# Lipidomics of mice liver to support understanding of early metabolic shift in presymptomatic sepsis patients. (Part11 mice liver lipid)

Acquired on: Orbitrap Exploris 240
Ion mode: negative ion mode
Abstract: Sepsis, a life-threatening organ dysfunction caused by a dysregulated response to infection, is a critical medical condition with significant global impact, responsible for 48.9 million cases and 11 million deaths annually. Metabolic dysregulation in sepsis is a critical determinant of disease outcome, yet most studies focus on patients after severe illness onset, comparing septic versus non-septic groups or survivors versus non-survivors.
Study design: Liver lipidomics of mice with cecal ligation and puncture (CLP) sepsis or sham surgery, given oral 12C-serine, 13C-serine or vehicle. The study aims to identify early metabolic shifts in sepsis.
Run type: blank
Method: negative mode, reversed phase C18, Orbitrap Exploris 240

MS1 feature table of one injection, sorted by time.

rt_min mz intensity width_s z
19.78 349.912 4.4e4 17 -
19.78 1002.768 3.7e4 13 -
19.78 883.784 3.4e4 3 -
19.79 667.856 5.5e4 50 -
19.79 229.921 3.8e4 13 -
19.81 486.903 4.7e4 87 -
19.81 512.167 4.4e4 26 -
19.81 250.965 4.0e4 6 -
19.81 860.770 3.7e4 7 -
19.81 506.861 3.2e4 10 -
19.81 770.863 3.1e4 7 -
19.81 710.823 3.0e4 3 -
19.81 242.898 2.8e4 6 -
19.81 339.883 2.8e4 15 -
19.81 611.150 2.7e4 7 -
19.82 830.760 4.3e4 19 -
19.82 383.865 4.0e4 36 -
19.82 898.748 3.9e4 13 -
19.82 631.824 3.1e4 15 -
19.84 910.775 5.1e4 11 -
19.84 859.780 3.5e4 9 -
19.84 588.866 3.3e4 6 -
19.84 237.050 3.1e4 6 -
19.84 205.840 2.9e4 15 -
19.85 475.175 4.0e4 24 -
19.85 309.174 3.2e4 6 -
19.85 465.900 2.6e4 7 -
19.85 298.157 2.5e4 9 -
19.86 252.997 4.4e4 13 -
19.86 791.791 3.5e4 5 -
19.86 724.800 3.4e4 11 -
19.86 400.926 3.2e4 13 -
19.86 355.158 3.0e4 7 -
19.87 622.877 5.1e4 13 -
19.87 912.787 4.5e4 15 -
19.87 870.805 3.5e4 8 -
19.87 344.997 3.4e4 13 -
19.87 277.067 2.7e4 4 -
19.88 586.811 3.8e4 64 -
19.88 327.921 3.7e4 3 -
19.88 580.913 3.7e4 9 -
19.88 311.944 3.6e4 28 -
19.88 651.877 3.4e4 4 -
19.88 354.909 2.9e4 17 -
19.88 209.080 2.7e4 11 -
19.89 762.773 5.0e4 46 -
19.89 692.847 4.9e4 7 -
19.89 418.915 4.6e4 16 -
19.89 436.895 3.9e4 50 -
19.89 926.752 3.4e4 8 -
19.89 543.162 3.3e4 8 -
19.89 383.143 3.2e4 14 -
19.89 756.821 3.0e4 10 -
19.89 698.799 2.8e4 11 -
19.90 579.872 5.0e4 20 -
19.90 945.824 4.4e4 11 -
19.90 535.289 3.9e4 59 -
19.90 364.938 3.3e4 9 -
19.90 447.917 3.1e4 13 -
19.90 461.116 2.9e4 6 -
19.90 227.967 2.7e4 8 -
19.90 207.976 2.6e4 5 -
19.90 408.886 2.5e4 4 -
19.91 844.799 4.6e4 19 -
19.91 370.886 3.9e4 47 -
19.91 522.914 3.4e4 10 -
19.91 339.911 3.1e4 7 -
19.91 613.831 2.5e4 5 -
19.93 800.804 4.4e4 18 -
19.93 227.495 4.0e4 19 -
19.93 386.860 3.9e4 9 -
19.93 296.951 2.6e4 7 -
19.94 488.886 5.0e4 22 -
19.94 611.861 4.9e4 19 -
19.94 725.876 4.8e4 33 -
19.94 340.899 2.9e4 9 -
19.94 792.787 2.8e4 6 -
19.94 380.158 2.4e4 9 -
19.95 723.801 4.6e4 11 -
19.95 363.942 4.3e4 26 -
19.95 369.903 3.7e4 5 -
19.95 883.782 3.5e4 7 -
19.95 344.135 3.5e4 11 -
19.96 454.927 3.8e4 28 -
19.96 711.775 3.1e4 3 -
19.97 857.778 5.2e4 22 -
19.97 327.921 4.1e4 19 -
19.97 760.837 3.8e4 6 -
19.97 803.829 3.5e4 6 -
19.97 746.793 3.4e4 7 -
19.97 712.759 3.3e4 5 -
19.97 719.862 3.3e4 5 -
19.97 261.938 3.0e4 5 -
19.97 392.856 3.0e4 8 -
19.98 375.910 2.8e4 13 -
19.99 205.840 3.4e4 11 -
19.99 495.849 3.2e4 12 -
20.00 359.874 3.7e4 13 -
20.00 404.882 3.2e4 11 -
20.00 637.833 3.1e4 4 -
